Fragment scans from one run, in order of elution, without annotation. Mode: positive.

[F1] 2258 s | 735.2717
strong (>30%): 368.1390
medium (5-30%): 120.0811 249.0659 369.1425

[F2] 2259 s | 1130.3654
strong (>30%): 249.0661 368.1390 382.1187
medium (5-30%): 105.0340 120.0811 134.0602 369.1427 383.1216

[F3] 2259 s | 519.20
strong (>30%): 173.0963 174.0996 191.1068 192.1102 193.1131
medium (5-30%): 155.0856 175.1029 194.1149
weak (<5%): 299.0617

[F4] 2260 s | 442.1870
strong (>30%): 69.0707 175.1120 263.0706 275.0703 307.0967 331.1326
medium (5-30%): 279.1020 281.0810 289.0502 321.0756

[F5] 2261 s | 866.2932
strong (>30%): 368.1388
medium (5-30%): 120.0811 191.1068 249.0660 369.1427
weak (<5%): 173.0963

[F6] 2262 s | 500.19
strong (>30%): 173.0963 191.1068
medium (5-30%): 155.0856 174.0996 192.1101

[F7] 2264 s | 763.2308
strong (>30%): 105.0339 249.0660 382.1185
medium (5-30%): 134.0602 338.1282 364.1075 383.1219

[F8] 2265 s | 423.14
strong (>30%): 105.0340 134.0603 173.0963 249.0661 382.1188
medium (5-30%): 155.0857 203.0341 317.1172 364.1077 383.1221

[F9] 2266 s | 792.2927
strong (>30%): 368.1387
medium (5-30%): 120.0812 249.0662 369.1430

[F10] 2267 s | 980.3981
strong (>30%): 160.0759 196.1123 362.1381 371.1026 379.1436 407.1397 449.1503 453.1454 521.2076
medium (5-30%): 222.0917

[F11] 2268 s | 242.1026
strong (>30%): 210.0763
medium (5-30%): 182.0966 200.1073 211.0800 225.0660

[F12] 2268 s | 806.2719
strong (>30%): 105.0340 249.0661 382.1188
medium (5-30%): 134.0603 250.0695 338.1288 364.1079 383.1222

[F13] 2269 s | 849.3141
strong (>30%): 175.1117
medium (5-30%): 203.0339 307.0963 331.1323 368.1390
weak (<5%): 176.1150 275.0702 309.0755 393.1332

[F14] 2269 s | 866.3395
strong (>30%): 175.1118 368.1391
medium (5-30%): 203.0340 253.0860 281.0809 307.0965 309.0757 331.1325 337.0703 369.0966

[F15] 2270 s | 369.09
strong (>30%): 120.0811 249.0660
medium (5-30%): 105.0339 121.0844 250.0694 277.0848 323.1179 351.1126
weak (<5%): 91.0548 130.0653

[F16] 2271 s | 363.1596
strong (>30%): 307.0966 331.1326
medium (5-30%): 69.0706 263.0704 263.1069 275.0703 279.1018 308.0999 332.1362 363.1585

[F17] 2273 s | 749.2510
strong (>30%): 105.0340 249.0662 368.1393 382.1189
medium (5-30%): 120.0812 134.0603 369.1426 383.1222

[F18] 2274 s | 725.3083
strong (>30%): 368.1391
medium (5-30%): 120.0811 198.1279 249.0661 369.1425

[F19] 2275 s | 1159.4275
strong (>30%): 368.1381 369.1433
medium (5-30%): 120.0812 249.0663

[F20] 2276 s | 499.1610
strong (>30%): 173.0963 191.1069
medium (5-30%): 155.0857 174.0997 192.1102

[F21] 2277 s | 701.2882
strong (>30%): 334.1546 368.1391
medium (5-30%): 120.0811 249.0661 335.1580 369.1424

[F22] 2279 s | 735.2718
strong (>30%): 368.1386
medium (5-30%): 120.0811 249.0660 369.1427

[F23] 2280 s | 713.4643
strong (>30%): 60.0453 310.3106 328.3207 346.3313 368.1393
medium (5-30%): 298.3101 329.3243 347.3340 369.1425
weak (<5%): 292.3001

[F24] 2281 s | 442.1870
strong (>30%): 175.1119
medium (5-30%): 203.0341 253.0862 263.0704 281.0810 293.0810 307.0965 309.0760 331.1328 368.1394

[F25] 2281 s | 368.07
strong (>30%): 120.0811 249.0660
medium (5-30%): 105.0340 250.0695 277.0848 323.1177 351.1126
weak (<5%): 130.0653 234.0791 350.1282

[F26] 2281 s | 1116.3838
strong (>30%): 368.1389 382.1189
medium (5-30%): 105.0341 120.0812 249.0662 369.1425

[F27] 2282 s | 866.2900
strong (>30%): 175.1120 368.1394
medium (5-30%): 203.0341 253.0862 281.0810 307.0966 309.0759 331.1327 337.0705 369.0969

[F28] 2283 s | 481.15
strong (>30%): 173.0963 375.1225
medium (5-30%): 69.0707 158.0602 175.1120 210.0552 367.1075 387.1229 393.1331 403.1183

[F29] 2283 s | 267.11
strong (>30%): 120.0447 249.0659 250.0694
medium (5-30%): 98.9847
weak (<5%): 225.0656

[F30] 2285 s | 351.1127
strong (>30%): 323.1178 351.1125
medium (5-30%): 305.1075 306.1145 307.1231 324.1212 333.1020 334.1552
weak (<5%): 97.0655 308.1261

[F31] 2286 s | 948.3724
strong (>30%): 368.1392 449.1504
medium (5-30%): 407.1394 435.1348 448.1651 450.1543 452.1377 453.1448 503.1975 521.2065

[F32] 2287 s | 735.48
strong (>30%): 368.1385
medium (5-30%): 120.0811 249.0661 369.1426

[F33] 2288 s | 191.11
strong (>30%): 135.0442 149.0235 191.1068
medium (5-30%): 107.0496 149.0599 150.0268 173.0963
weak (<5%): 59.0500 136.0476

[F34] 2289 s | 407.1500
strong (>30%): 307.0966 331.1327
medium (5-30%): 120.0448 263.0707 275.0703 279.1017 308.1003 357.1120 375.1226 389.1387

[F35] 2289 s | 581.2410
strong (>30%): 368.1392 449.1503
medium (5-30%): 158.0602 249.0659 380.1025 381.0865 407.1393 435.1349 450.1548 503.1971

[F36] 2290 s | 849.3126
strong (>30%): 175.1119
medium (5-30%): 203.0340 307.0965 331.1325 368.1391
weak (<5%): 176.1152 275.0703 393.1336

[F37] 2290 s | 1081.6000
strong (>30%): 328.3206 346.3309 368.1392
medium (5-30%): 310.3105 311.3139 329.3237 347.3344

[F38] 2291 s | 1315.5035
strong (>30%): 449.1503
medium (5-30%): 368.1388 380.1034 435.1348 450.1547 452.1371 453.1453 465.1447 503.1973 521.2073

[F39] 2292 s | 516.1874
strong (>30%): 173.0962 191.1067 387.1227 403.1180
medium (5-30%): 174.0995 261.0390 375.1225 393.1333 431.1126 449.1239

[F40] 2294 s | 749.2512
strong (>30%): 105.0340 249.0661 368.1391 382.1187
medium (5-30%): 120.0812 134.0603 369.1428 382.1539 383.1223
weak (<5%): 364.1079

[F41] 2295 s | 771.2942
strong (>30%): 120.0447 239.0817
medium (5-30%): 239.1180 240.0852 368.1394
weak (<5%): 369.1423

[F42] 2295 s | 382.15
strong (>30%): 105.0339 134.0602 249.0659
medium (5-30%): 250.0694 364.1077 382.1549
weak (<5%): 106.0373 338.1282

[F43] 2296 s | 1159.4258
strong (>30%): 368.1379
medium (5-30%): 120.0811 249.0659 369.1429
weak (<5%): 288.1959

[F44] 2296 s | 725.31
strong (>30%): 368.1391
medium (5-30%): 120.0811 198.1280 249.0661 369.1425

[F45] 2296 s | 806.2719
strong (>30%): 368.1392
medium (5-30%): 105.0340 120.0811 249.0660 369.1428 382.1188
weak (<5%): 134.0601 382.1542

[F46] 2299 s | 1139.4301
strong (>30%): 120.0447 239.0816
medium (5-30%): 146.0237 239.1178 240.0852 368.1389 369.1423

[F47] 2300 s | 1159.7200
strong (>30%): 368.1378
medium (5-30%): 120.0811 249.0660 270.1854 288.1959 289.1993 355.2008 369.1428 373.2122 472.2816

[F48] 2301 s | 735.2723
strong (>30%): 368.1385
medium (5-30%): 120.0811 249.0660 369.1426

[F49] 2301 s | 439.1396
strong (>30%): 69.0707 147.0443 191.0342 325.0706 339.0864 383.0762
medium (5-30%): 163.0393 307.0606 327.0863 395.1494

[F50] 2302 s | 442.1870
strong (>30%): 175.1120
medium (5-30%): 203.0341 253.0862 263.0705 281.0811 291.0653 293.0811 307.0966 309.0758 331.1325

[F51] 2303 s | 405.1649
strong (>30%): 120.0447 239.0816
medium (5-30%): 121.0480 146.0238 240.0850

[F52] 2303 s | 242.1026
strong (>30%): 210.0762
medium (5-30%): 211.0797 225.0660

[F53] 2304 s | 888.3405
strong (>30%): 368.1393
medium (5-30%): 120.0812 184.1124 212.1073 249.0661 369.1422
weak (<5%): 210.0917

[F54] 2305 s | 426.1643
strong (>30%): 175.1119
medium (5-30%): 105.0340 176.1152 203.0340 275.0703 307.0964 331.1326
weak (<5%): 308.0998 332.1360

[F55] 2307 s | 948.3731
strong (>30%): 368.1392 449.1503
medium (5-30%): 380.1016 407.1402 435.1346 450.1546 452.1378 453.1451 503.1973 521.2074

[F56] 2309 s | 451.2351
strong (>30%): 134.0966
medium (5-30%): 72.0815 120.0447 162.0915 163.0867 191.0816
weak (<5%): 135.0999 281.1287

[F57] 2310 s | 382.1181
strong (>30%): 105.0339 134.0602 249.0660
medium (5-30%): 134.0966 250.0694 351.1125 364.1078 382.1187
weak (<5%): 323.1177 338.1284

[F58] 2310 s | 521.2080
strong (>30%): 184.1123 212.1072
medium (5-30%): 170.0966 185.1157 210.0917 213.1107
weak (<5%): 83.0498

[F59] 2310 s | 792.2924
strong (>30%): 368.1389
medium (5-30%): 120.0811 249.0661 369.1427

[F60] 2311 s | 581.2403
strong (>30%): 449.1501
medium (5-30%): 366.1237 380.1026 381.0864 394.0947 407.1398 435.1344 450.1546 453.1444 503.1959

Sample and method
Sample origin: Aspergillus terreus
Instrument: Q Exactive
Title: FAC-MS A terreus
